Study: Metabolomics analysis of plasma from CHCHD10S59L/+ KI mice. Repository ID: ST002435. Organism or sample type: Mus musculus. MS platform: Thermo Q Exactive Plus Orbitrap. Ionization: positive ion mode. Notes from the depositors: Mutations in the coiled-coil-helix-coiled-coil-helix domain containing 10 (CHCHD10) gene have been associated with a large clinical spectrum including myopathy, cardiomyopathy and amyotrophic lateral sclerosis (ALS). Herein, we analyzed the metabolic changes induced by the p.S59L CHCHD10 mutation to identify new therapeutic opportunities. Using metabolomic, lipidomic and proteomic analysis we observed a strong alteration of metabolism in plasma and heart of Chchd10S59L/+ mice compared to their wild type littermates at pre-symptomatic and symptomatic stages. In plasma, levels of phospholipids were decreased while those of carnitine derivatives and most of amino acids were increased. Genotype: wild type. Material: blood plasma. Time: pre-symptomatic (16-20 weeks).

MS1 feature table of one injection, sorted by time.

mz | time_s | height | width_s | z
440.750 | 764 | 6.3e5 | 8 | 2
447.758 | 765 | 8.5e5 | 14 | -
112.076 | 765 | 5.3e5 | 6 | -
469.771 | 766 | 1.2e6 | 8 | 2
112.076 | 766 | 5.2e5 | 6 | -
394.164 | 766 | 4.5e5 | 5 | 1
483.768 | 766 | 3.1e5 | 10 | -
468.763 | 767 | 4.6e5 | 12 | 2
476.273 | 767 | 2.7e5 | 6 | -
114.092 | 768 | 4.8e5 | 2 | -
482.216 | 768 | 5.1e5 | 3 | 1
86.061 | 769 | 5.4e5 | 8 | -
442.221 | 769 | 2.5e5 | 13 | 1
438.190 | 770 | 4.4e5 | 5 | 1
114.092 | 770 | 5.1e5 | 2 | -
61.041 | 770 | 4.7e5 | 2 | -
429.245 | 770 | 2.6e5 | 7 | -
113.964 | 771 | 4.4e5 | 2 | -
61.041 | 771 | 4.8e5 | 2 | -
462.763 | 772 | 1.6e6 | 9 | 2
455.756 | 772 | 8.6e5 | 9 | 2
112.076 | 772 | 4.6e5 | 1 | -
408.179 | 772 | 2.7e5 | 4 | -
328.153 | 772 | 3.3e5 | 4 | 1
454.748 | 773 | 4.6e5 | 7 | -
448.748 | 773 | 4.1e5 | 5 | 2
490.777 | 773 | 3.3e5 | 18 | -
463.768 | 773 | 3.4e5 | 8 | -
470.778 | 773 | 3.2e5 | 19 | -
436.253 | 774 | 2.6e5 | 11 | -
435.753 | 775 | 1.0e6 | 13 | -
244.166 | 775 | 4.7e5 | 5 | -
114.092 | 775 | 4.8e5 | 5 | -
384.179 | 776 | 6.1e5 | 5 | 1
434.767 | 776 | 2.5e5 | 4 | -
61.041 | 777 | 4.9e5 | 6 | -
112.076 | 778 | 5.0e5 | 13 | -
139.988 | 780 | 4.2e5 | 12 | -
114.092 | 781 | 5.0e5 | 8 | -
441.758 | 781 | 8.6e5 | 11 | -
61.041 | 781 | 5.4e5 | 5 | -
455.249 | 782 | 3.8e5 | 5 | -
454.748 | 783 | 7.8e5 | 6 | -
442.260 | 783 | 4.8e5 | 12 | 2
483.769 | 783 | 2.8e5 | 6 | 2
461.756 | 784 | 5.1e5 | 5 | 2
104.071 | 784 | 2.7e5 | 90 | -
157.170 | 784 | 7.8e5 | 4 | 1
61.041 | 784 | 5.2e5 | 2 | -
139.988 | 786 | 4.6e5 | 16 | -
112.076 | 788 | 5.1e5 | 6 | -
95.061 | 789 | 1.1e6 | 5 | 1
462.257 | 791 | 2.7e5 | 5 | -
382.164 | 792 | 8.0e5 | 4 | 1
61.041 | 792 | 5.0e5 | 33 | -
112.076 | 792 | 5.3e5 | 5 | -
219.098 | 792 | 7.9e5 | 7 | -
400.211 | 793 | 1.0e6 | 4 | 1
244.166 | 793 | 4.2e5 | 6 | 1
420.753 | 794 | 3.8e5 | 3 | 2
113.108 | 795 | 3.1e5 | 7 | -
303.885 | 798 | 3.7e5 | 4 | -
448.748 | 798 | 6.7e5 | 10 | 2
427.742 | 799 | 1.7e6 | 12 | 1
455.756 | 801 | 4.1e5 | 13 | -
428.244 | 801 | 8.8e5 | 13 | -
139.988 | 801 | 3.8e5 | 1 | -
146.981 | 802 | 4.6e5 | 41 | -
461.755 | 804 | 3.0e5 | 6 | 2
413.745 | 805 | 5.0e5 | 4 | 2
384.179 | 805 | 4.1e5 | 4 | 1
86.061 | 806 | 5.7e5 | 43 | -
72.082 | 807 | 3.4e5 | 9 | -
370.164 | 807 | 3.2e5 | 5 | 1
112.076 | 809 | 5.3e5 | 15 | -
146.981 | 810 | 4.6e5 | 7 | -
114.092 | 812 | 5.2e5 | 33 | -
157.080 | 812 | 4.0e5 | 13 | -
368.148 | 813 | 5.7e5 | 5 | 1
372.143 | 814 | 4.6e5 | 4 | -
72.082 | 814 | 3.5e5 | 36 | -
112.076 | 815 | 5.2e5 | 7 | -
412.174 | 816 | 9.0e5 | 4 | 1
104.071 | 817 | 2.8e5 | 27 | -
288.156 | 818 | 9.5e5 | 4 | 1
350.022 | 818 | 7.2e5 | 6 | -
384.179 | 818 | 3.6e5 | 3 | 1
114.092 | 819 | 5.0e5 | 5 | -
112.076 | 819 | 5.1e5 | 1 | -
61.041 | 819 | 4.9e5 | 4 | -
100.076 | 820 | 3.8e5 | 61 | -
120.102 | 820 | 3.4e5 | 178 | -
119.090 | 822 | 3.8e5 | 124 | -
139.988 | 823 | 5.9e5 | 27 | -
132.066 | 826 | 2.7e5 | 32 | -
114.092 | 828 | 5.0e5 | 9 | -
61.041 | 831 | 5.0e5 | 11 | -
139.988 | 833 | 5.3e5 | 9 | -
114.092 | 834 | 5.0e5 | 17 | -
378.195 | 837 | 2.9e5 | 8 | 1
146.981 | 838 | 4.3e5 | 22 | -
100.076 | 839 | 3.5e5 | 8 | -
139.988 | 841 | 4.2e5 | 4 | -
113.964 | 841 | 4.9e5 | 80 | -
120.102 | 843 | 3.3e5 | 16 | -
100.076 | 846 | 3.3e5 | 5 | -
486.824 | 846 | 3.8e5 | 305 | -
139.988 | 848 | 4.8e5 | 15 | -
147.113 | 849 | 5.9e5 | 18 | -
112.076 | 850 | 5.5e5 | 38 | -
185.056 | 851 | 6.7e5 | 5 | -
420.716 | 852 | 4.4e5 | 5 | 2
332.040 | 855 | 6.3e5 | 6 | -
114.092 | 855 | 5.0e5 | 8 | -
342.132 | 857 | 9.3e5 | 7 | 1
114.092 | 857 | 5.3e5 | 11 | -
70.066 | 857 | 4.0e5 | 147 | -
133.098 | 858 | 3.1e5 | 6 | -
288.156 | 859 | 9.9e5 | 5 | -
139.988 | 862 | 4.8e5 | 8 | 1
392.703 | 863 | 1.3e6 | 4 | 2
104.071 | 863 | 2.8e5 | 77 | -
120.102 | 865 | 3.1e5 | 15 | 1
74.061 | 866 | 5.7e5 | 390 | -
61.041 | 866 | 5.1e5 | 34 | -
139.988 | 869 | 4.8e5 | 6 | -
392.703 | 870 | 1.5e6 | 4 | 2
112.076 | 871 | 5.4e5 | 15 | -
114.092 | 871 | 4.8e5 | 4 | -
100.076 | 871 | 3.6e5 | 28 | -
240.100 | 872 | 6.0e5 | 5 | -
100.076 | 875 | 3.5e5 | 3 | -
84.082 | 878 | 5.2e5 | 6 | -
72.082 | 879 | 3.7e5 | 38 | -
148.116 | 879 | 2.7e5 | 5 | -
120.102 | 881 | 3.4e5 | 30 | -
203.151 | 882 | 2.5e5 | 6 | -
119.090 | 883 | 3.9e5 | 23 | -
558.795 | 884 | 3.9e5 | 8 | -
100.076 | 884 | 3.6e5 | 15 | -
72.082 | 885 | 3.3e5 | 10 | -
60.045 | 885 | 4.5e5 | 11 | -
139.988 | 891 | 5.7e5 | 28 | 1
61.041 | 893 | 5.2e5 | 78 | -
146.981 | 894 | 3.9e5 | 145 | -
119.090 | 895 | 3.4e5 | 2 | -
100.076 | 897 | 3.9e5 | 14 | -
70.066 | 900 | 3.3e5 | 11 | -
203.151 | 902 | 6.0e5 | 6 | 1
120.102 | 902 | 3.5e5 | 6 | -
103.124 | 904 | 2.6e5 | 8 | -
72.082 | 904 | 5.7e5 | 21 | -
119.090 | 907 | 3.8e5 | 42 | -
114.092 | 908 | 5.3e5 | 51 | -
120.102 | 908 | 3.2e5 | 7 | -
170.093 | 910 | 6.0e5 | 21 | -
139.988 | 910 | 4.8e5 | 30 | -
184.170 | 911 | 3.9e5 | 6 | -
124.087 | 912 | 3.8e5 | 317 | -
100.076 | 912 | 3.5e5 | 7 | -
60.045 | 914 | 4.5e5 | 23 | -
187.072 | 923 | 1.2e6 | 6 | 1
161.129 | 925 | 6.4e5 | 6 | -
114.092 | 926 | 5.3e5 | 33 | -
158.154 | 927 | 4.0e5 | 444 | -
104.071 | 930 | 2.6e5 | 40 | -
404.176 | 938 | 3.3e5 | 4 | 1
333.230 | 941 | 2.8e5 | 3 | 2
302.726 | 944 | 3.3e5 | 6 | -
61.041 | 946 | 5.0e5 | 11 | -
170.093 | 948 | 6.1e5 | 12 | -
326.222 | 950 | 2.9e5 | 4 | -
139.988 | 955 | 1.1e6 | 11 | 1
303.885 | 955 | 5.2e5 | 10 | -
186.957 | 955 | 4.6e5 | 16 | -
186.981 | 955 | 4.1e5 | 7 | -
158.962 | 955 | 3.2e5 | 13 | -
147.113 | 957 | 1.4e6 | 16 | -
61.041 | 958 | 5.0e5 | 5 | -
139.988 | 960 | 6.0e5 | 7 | -
119.090 | 960 | 3.9e5 | 35 | 1
61.041 | 961 | 4.7e5 | 2 | -
60.045 | 963 | 5.4e5 | 57 | -
70.066 | 964 | 3.4e5 | 36 | -
61.041 | 968 | 5.2e5 | 7 | -
303.885 | 968 | 4.0e5 | 16 | -
139.988 | 968 | 5.3e5 | 22 | -
86.061 | 974 | 6.0e5 | 168 | -
72.082 | 981 | 3.0e5 | 3 | -
114.092 | 983 | 5.4e5 | 30 | -
104.108 | 985 | 1.4e6 | 5 | -
527.851 | 985 | 5.5e5 | 384 | -
72.082 | 985 | 3.2e5 | 10 | -
504.835 | 985 | 5.6e5 | 357 | -
83.061 | 986 | 1.1e6 | 387 | -
120.102 | 986 | 3.7e5 | 83 | -
102.092 | 986 | 3.8e5 | 99 | -
198.124 | 989 | 8.5e5 | 5 | 1
154.134 | 989 | 3.3e5 | 5 | 1
139.988 | 990 | 4.6e5 | 4 | -
61.041 | 991 | 5.0e5 | 12 | -
119.090 | 995 | 4.0e5 | 22 | -
119.090 | 999 | 3.9e5 | 39 | -
120.102 | 1000 | 3.2e5 | 7 | -
114.092 | 1002 | 5.5e5 | 18 | -
70.066 | 1002 | 3.1e5 | 7 | -
100.076 | 1003 | 4.1e5 | 144 | -
114.092 | 1004 | 5.0e5 | 2 | -
60.045 | 1005 | 4.6e5 | 35 | -
72.082 | 1006 | 2.8e5 | 6 | -
303.885 | 1009 | 6.4e5 | 1 | -
139.988 | 1013 | 6.1e5 | 37 | -
113.964 | 1013 | 5.8e5 | 182 | -
114.092 | 1017 | 5.2e5 | 43 | 1
357.664 | 1021 | 2.5e5 | 5 | 2
303.885 | 1023 | 4.7e5 | 4 | -
184.074 | 1031 | 5.6e5 | 14 | -
336.658 | 1032 | 7.3e5 | 8 | 2
113.964 | 1034 | 4.2e5 | 1 | -
146.981 | 1037 | 3.5e5 | 20 | -
368.233 | 1040 | 2.8e5 | 4 | 2
74.061 | 1041 | 5.5e5 | 30 | -
61.041 | 1046 | 5.4e5 | 62 | -
114.092 | 1049 | 4.8e5 | 18 | -
329.650 | 1053 | 2.4e5 | 4 | 2
361.224 | 1053 | 6.5e5 | 2 | 2
678.436 | 1054 | 2.7e5 | 10 | -
130.159 | 1054 | 2.6e5 | 453 | -
670.439 | 1056 | 3.2e5 | 13 | -
61.041 | 1058 | 3.8e5 | 9 | -
72.082 | 1063 | 3.7e5 | 59 | -
343.648 | 1063 | 3.6e5 | 5 | 2
83.061 | 1063 | 4.8e5 | 4 | -
396.233 | 1064 | 2.6e5 | 4 | 2
246.182 | 1065 | 3.5e5 | 2 | 1
351.014 | 1065 | 4.1e5 | 19 | -
184.986 | 1066 | 9.1e5 | 2 | 1
139.988 | 1066 | 6.9e5 | 2 | -
143.959 | 1066 | 4.2e5 | 2 | -
140.996 | 1066 | 3.3e5 | 2 | -
141.984 | 1066 | 2.9e5 | 1 | -
161.970 | 1066 | 2.6e5 | 1 | -
308.627 | 1066 | 1.5e6 | 3 | 2
83.061 | 1067 | 4.3e5 | 2 | -
61.041 | 1068 | 4.1e5 | 2 | -
61.041 | 1069 | 4.3e5 | 1 | -
242.643 | 1069 | 3.5e5 | 3 | 2
184.986 | 1070 | 9.1e5 | 2 | 1
139.988 | 1070 | 7.2e5 | 2 | -
83.061 | 1070 | 4.1e5 | 2 | -
116.972 | 1070 | 3.9e5 | 1 | -
143.959 | 1070 | 3.6e5 | 1 | -
141.984 | 1070 | 2.7e5 | 2 | -
167.013 | 1070 | 8.2e5 | 13 | 1
61.041 | 1070 | 4.7e5 | 1 | -
146.165 | 1070 | 3.3e5 | 3 | -
72.082 | 1070 | 3.3e5 | 16 | -
83.061 | 1071 | 4.0e5 | 1 | -
125.987 | 1071 | 7.8e5 | 13 | -
355.012 | 1072 | 3.2e5 | 17 | -
276.005 | 1072 | 3.4e5 | 28 | -
84.960 | 1073 | 4.7e5 | 13 | -
179.129 | 1074 | 2.5e5 | 3 | 2
222.113 | 1074 | 2.5e5 | 35 | -
242.114 | 1074 | 9.8e5 | 2 | 1
119.090 | 1076 | 7.0e5 | 39 | -
114.092 | 1078 | 5.3e5 | 11 | -
88.040 | 1078 | 3.6e5 | 11 | -
347.014 | 1078 | 3.8e5 | 23 | -
102.056 | 1080 | 8.8e5 | 30 | 1
73.029 | 1081 | 2.8e5 | 2 | -
551.323 | 1081 | 3.2e5 | 7 | -
344.015 | 1082 | 3.0e5 | 34 | 1
225.132 | 1082 | 2.6e5 | 33 | -
559.321 | 1082 | 2.4e5 | 5 | 2
74.061 | 1082 | 4.5e5 | 9 | -
191.103 | 1083 | 4.1e5 | 27 | -
73.029 | 1083 | 2.5e5 | 2 | -
224.129 | 1084 | 2.0e6 | 34 | -
73.029 | 1084 | 3.0e5 | 2 | -
114.092 | 1085 | 6.0e5 | 6 | -
302.020 | 1085 | 5.3e5 | 34 | -
84.045 | 1085 | 3.1e5 | 13 | -
88.040 | 1085 | 3.8e5 | 9 | -
119.090 | 1086 | 4.5e5 | 4 | -
83.061 | 1086 | 3.9e5 | 25 | -
113.964 | 1087 | 7.3e5 | 41 | -
73.029 | 1087 | 3.2e5 | 2 | -
102.092 | 1087 | 5.3e5 | 44 | -
74.061 | 1089 | 5.9e5 | 6 | -
104.071 | 1090 | 4.1e5 | 25 | -
73.029 | 1090 | 3.2e5 | 2 | -
74.061 | 1090 | 6.4e5 | 4 | -
150.092 | 1091 | 2.6e5 | 53 | -
119.090 | 1091 | 4.1e5 | 26 | -
72.045 | 1091 | 3.5e5 | 27 | -
114.092 | 1092 | 7.1e5 | 44 | -
114.055 | 1092 | 4.9e5 | 26 | 1
205.082 | 1092 | 4.3e5 | 37 | -
263.088 | 1092 | 3.2e5 | 36 | -
132.066 | 1092 | 5.9e5 | 34 | -
84.045 | 1092 | 4.5e5 | 27 | -
178.123 | 1092 | 3.1e5 | 63 | 1
73.029 | 1093 | 2.9e5 | 4 | -
88.040 | 1093 | 4.4e5 | 5 | -
347.015 | 1094 | 3.3e5 | 18 | -
73.029 | 1095 | 2.7e5 | 4 | -
74.061 | 1098 | 5.9e5 | 4 | -
122.061 | 1098 | 3.2e5 | 18 | -
72.082 | 1099 | 2.6e5 | 17 | -
60.045 | 1100 | 6.0e5 | 33 | -
104.071 | 1100 | 3.7e5 | 4 | -
122.060 | 1100 | 3.2e5 | 2 | -
73.029 | 1101 | 3.1e5 | 2 | -
114.055 | 1102 | 4.6e5 | 3 | -
72.045 | 1103 | 3.6e5 | 3 | -
104.071 | 1103 | 3.8e5 | 8 | 1
74.061 | 1103 | 5.2e5 | 1 | -
73.029 | 1103 | 2.7e5 | 3 | -
72.045 | 1104 | 3.4e5 | 2 | -
74.061 | 1105 | 5.8e5 | 2 | -
88.040 | 1105 | 4.2e5 | 6 | -
73.029 | 1106 | 2.8e5 | 2 | -
60.045 | 1107 | 7.3e5 | 16 | -
74.061 | 1108 | 5.3e5 | 2 | -
122.060 | 1109 | 3.7e5 | 8 | -
132.066 | 1110 | 5.5e5 | 2 | -
74.061 | 1110 | 5.9e5 | 3 | 1
73.029 | 1111 | 2.9e5 | 9 | -
88.040 | 1111 | 3.9e5 | 4 | -
132.066 | 1112 | 5.9e5 | 1 | -
72.082 | 1112 | 2.9e5 | 6 | -
104.071 | 1112 | 4.1e5 | 8 | -
114.055 | 1115 | 5.8e5 | 14 | -
74.061 | 1115 | 6.0e5 | 4 | -
102.056 | 1115 | 4.0e5 | 8 | -
132.066 | 1116 | 5.9e5 | 5 | -
73.029 | 1116 | 2.6e5 | 2 | -
74.061 | 1116 | 6.0e5 | 1 | -
72.045 | 1117 | 4.4e5 | 12 | -
104.071 | 1118 | 3.8e5 | 5 | -
72.045 | 1118 | 4.0e5 | 2 | -
102.092 | 1118 | 4.7e5 | 3 | -
74.061 | 1120 | 6.1e5 | 3 | -
72.045 | 1120 | 4.4e5 | 1 | -
88.040 | 1120 | 4.0e5 | 7 | -
73.029 | 1120 | 3.0e5 | 4 | -
60.045 | 1121 | 5.1e5 | 5 | -
119.090 | 1122 | 3.6e5 | 11 | -
74.061 | 1123 | 5.7e5 | 3 | -
104.071 | 1123 | 4.1e5 | 4 | -
74.061 | 1124 | 6.2e5 | 2 | -
88.040 | 1125 | 3.8e5 | 7 | -
73.029 | 1126 | 3.3e5 | 4 | -
74.061 | 1127 | 6.3e5 | 2 | -
73.029 | 1127 | 2.9e5 | 1 | -
102.092 | 1128 | 5.2e5 | 7 | -
74.061 | 1128 | 6.2e5 | 4 | -
73.029 | 1128 | 2.8e5 | 2 | -
81.071 | 1128 | 3.6e5 | 42 | -
73.029 | 1130 | 2.9e5 | 1 | -
60.045 | 1131 | 5.7e5 | 13 | -
102.092 | 1131 | 4.9e5 | 5 | -
73.029 | 1131 | 2.8e5 | 1 | -
73.029 | 1133 | 3.2e5 | 1 | -
102.092 | 1133 | 5.4e5 | 6 | -
74.061 | 1133 | 6.5e5 | 2 | -
73.029 | 1133 | 3.0e5 | 1 | -
74.061 | 1134 | 6.6e5 | 2 | -
73.029 | 1135 | 2.8e5 | 2 | -
74.061 | 1137 | 6.6e5 | 5 | -
